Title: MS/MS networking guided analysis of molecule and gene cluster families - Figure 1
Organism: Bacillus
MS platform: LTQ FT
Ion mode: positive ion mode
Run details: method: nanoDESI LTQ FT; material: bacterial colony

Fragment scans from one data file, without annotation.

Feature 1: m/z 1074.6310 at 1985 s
strong (>30%): 723.398 830.513 831.481 961.697
medium (5-30%): 479.352 610.507 724.563 758.670 759.675 829.869 961.032 962.718 976.790 986.645 1002.712 1003.688 1046.581 1047.766 1056.615 1057.631
weak (<5%): 634.393 1055.588

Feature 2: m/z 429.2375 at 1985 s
strong (>30%): 328.171 385.333 410.261 411.288
medium (5-30%): 228.178 257.236 272.151 298.317 300.231 301.244 329.239 330.235 343.248 357.276 366.422 368.275 370.141 384.184 392.203 394.209 412.332 419.122

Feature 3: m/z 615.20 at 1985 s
strong (>30%): 443.317 557.166 570.315 596.328 597.292 598.370
medium (5-30%): 272.186 400.232 452.257 468.338 483.374 485.324 486.346 487.507 494.342 499.350 501.205 552.500 555.586 571.346 604.825 605.529

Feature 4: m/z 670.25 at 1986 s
strong (>30%): 509.224 651.313 652.385
medium (5-30%): 325.138 328.200 347.272 417.368 489.156 498.262 498.950 507.230 508.265 522.316 527.187 541.323 542.307 556.248 579.451 588.352 625.285 626.381 653.435

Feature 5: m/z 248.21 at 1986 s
strong (>30%): 118.096 131.163
medium (5-30%): 230.176
weak (<5%): 229.170 231.179

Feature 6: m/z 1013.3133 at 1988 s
strong (>30%): 671.266 689.266 833.345 851.255 953.327
medium (5-30%): 509.244 527.202 672.280 690.303 791.290 834.363 852.379 893.376 954.319 995.286
weak (<5%): 347.276 510.348 629.221 792.333 894.359 996.411

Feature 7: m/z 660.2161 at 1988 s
strong (>30%): 544.312 615.238 641.267 642.281 643.325
medium (5-30%): 407.067 497.257 512.377 527.038 528.343 530.349 531.359 539.370 545.350 546.309 597.242 599.309 616.359 623.382 624.353 649.838 650.722

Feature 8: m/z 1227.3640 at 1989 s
strong (>30%): 683.164 696.050 704.346 722.255 741.096 758.287 982.470 1037.844 1066.490 1075.804 1094.295 1099.920 1110.841 1129.767 1141.589 1142.595 1146.025 1177.047 1197.124 1199.078 1208.543 1209.201

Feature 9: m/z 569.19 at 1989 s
strong (>30%): 226.156 407.197 455.298 509.145 550.296 551.287 552.261
medium (5-30%): 438.295 439.246 440.268 449.300 453.351 454.344 456.309 479.197 508.240 525.365 526.346 538.398 553.263 559.139 560.128

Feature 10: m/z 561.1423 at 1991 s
strong (>30%): 544.501 545.561 546.313 553.341
medium (5-30%): 388.454 410.911 428.365 431.262 433.328 435.433 447.435 448.275 456.899 462.534 497.652 499.905 519.284 520.356 526.436 540.508 547.398 554.397

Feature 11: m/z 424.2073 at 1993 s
strong (>30%): 250.201 251.185 407.217 408.208
medium (5-30%): 232.174 233.273 252.255 308.287 336.397 345.324 365.160 372.215 391.267 409.223
weak (<5%): 255.253 264.146 349.181 373.275 381.257 390.236 417.177 418.062

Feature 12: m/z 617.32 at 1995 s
strong (>30%): 598.397 599.380
medium (5-30%): 445.258 446.248 454.374 455.208 469.176 470.205 485.259 487.288 488.323 496.340 497.462 499.463 501.315 502.324 556.337 572.380 573.309 581.210 600.428 607.596

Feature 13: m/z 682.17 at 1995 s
strong (>30%): 527.339 637.328 663.407 664.343 665.346
medium (5-30%): 519.263 534.324 535.458 547.607 552.357 553.249 554.330 561.011 562.216 566.325 567.381 568.269 582.403 638.203 645.414 646.461 662.792

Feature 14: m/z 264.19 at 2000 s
strong (>30%): 206.101 219.124 234.297 245.108 246.141 247.215 255.229
medium (5-30%): 116.144 145.178 174.114 178.103 205.144 207.158 217.249 220.213 221.083 232.885 235.273 237.139 248.178 256.099 262.149

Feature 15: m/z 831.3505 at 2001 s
strong (>30%): 723.117 786.293 812.304 813.357
medium (5-30%): 587.454 588.404 649.455 668.473 669.281 683.329 684.453 699.302 701.453 702.448 703.371 710.362 715.388 716.525 787.399 795.323 814.386 821.425

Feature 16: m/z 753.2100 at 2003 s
strong (>30%): 734.405 735.366
medium (5-30%): 429.205 527.384 573.240 590.191 591.274 605.395 606.375 623.401 624.373 637.364 638.335 639.328 640.471 652.295 691.471 693.261 708.284 709.347 717.312 736.359

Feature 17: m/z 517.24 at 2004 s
strong (>30%): 345.124 354.215 426.330 435.099 435.723 486.318 498.246 499.235 507.194
medium (5-30%): 336.033 346.044 365.021 369.334 370.209 401.277 402.338 403.238 436.355 456.301 472.224 500.311 508.029

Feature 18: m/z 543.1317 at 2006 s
strong (>30%): 201.168 363.159 381.233 409.068 410.776 415.347 425.425 447.226 523.710 524.315 525.353 526.316
medium (5-30%): 200.124 244.187 405.221 411.426 412.101 422.396 429.188 498.423 506.334 514.431

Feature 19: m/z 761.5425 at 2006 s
strong (>30%): 508.023 680.503 716.303 742.338 743.364 744.483
medium (5-30%): 509.157 517.442 527.363 589.253 598.276 599.273 629.348 631.431 632.460 645.377 646.344 671.222 679.429 717.239 731.301 751.562

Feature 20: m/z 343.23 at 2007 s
strong (>30%): 324.250 325.208 326.325
medium (5-30%): 180.183 211.189 213.253 227.180 228.186 229.154 230.107 245.145 254.253 269.140 272.132 283.148 284.242 297.297 298.337 306.333 307.302 333.204 333.854

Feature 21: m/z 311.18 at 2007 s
strong (>30%): 292.185 293.237
medium (5-30%): 179.134 194.867 197.143 210.206 213.116 220.786 225.204 247.225 251.248 264.227 265.198 266.261 267.149 268.155 274.261 282.117 294.172 301.237
weak (<5%): 237.251 250.279

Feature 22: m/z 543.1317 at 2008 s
strong (>30%): 528.322 529.296 530.248
medium (5-30%): 384.334 399.239 400.266 413.262 415.255 417.436 418.292 426.325 427.262 429.332 431.337 432.296 433.378 484.373 486.263 502.273 503.225 537.240 538.118

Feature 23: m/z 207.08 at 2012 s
strong (>30%): 188.053 189.161
medium (5-30%): 146.996 162.198 190.147
weak (<5%): 134.992 163.139 185.030

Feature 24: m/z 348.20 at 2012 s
strong (>30%): 185.107 227.190 303.366 329.190 330.112
medium (5-30%): 129.161 130.172 186.221 232.280 234.210 257.314 273.306 287.236 290.098 301.030 302.157 304.245 311.292 317.246 331.205 338.189 338.916

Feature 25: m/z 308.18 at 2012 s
strong (>30%): 175.120 272.213 289.164 290.194
medium (5-30%): 174.067 176.157 195.202 216.226 219.191 228.897 234.131 239.275 246.191 247.142 251.288 261.211 262.290 263.178 265.239 291.262 298.272 299.039

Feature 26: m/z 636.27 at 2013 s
strong (>30%): 515.195 591.301 617.248 618.321
medium (5-30%): 365.181 473.256 484.077 488.251 504.399 506.216 507.234 516.353 520.320 521.307 522.324 575.276 581.423 592.361 599.111 600.109 619.296 626.276

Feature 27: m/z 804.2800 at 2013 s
strong (>30%): 785.330 786.352
medium (5-30%): 461.268 641.194 656.497 657.249 665.200 666.292 674.291 675.332 683.285 688.405 689.438 741.448 742.719 759.494 760.465 767.267 768.420 773.238 787.469 794.971

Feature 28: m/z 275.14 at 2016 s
strong (>30%): 175.141 256.108 257.157 258.152
medium (5-30%): 140.157 142.167 143.061 154.122 157.172 176.180 184.232 193.891 214.099 215.187 228.037 229.177 230.242 231.226 238.132 239.257 247.124 265.284

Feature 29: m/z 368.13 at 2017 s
strong (>30%): 350.247
medium (5-30%): 140.147 155.071 188.234 209.963 238.280 252.292 323.207 349.258 351.272
weak (<5%): 166.021 198.813 202.816 223.206 289.907 294.039 299.354 307.251 324.309 352.160

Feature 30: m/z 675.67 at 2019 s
strong (>30%): 407.211 466.938 527.170 656.307 657.272
medium (5-30%): 408.152 468.025 512.285 528.209 545.355 546.265 554.154 555.207 559.584 561.588 586.355 612.244 615.182 630.212 631.203 638.349 658.315
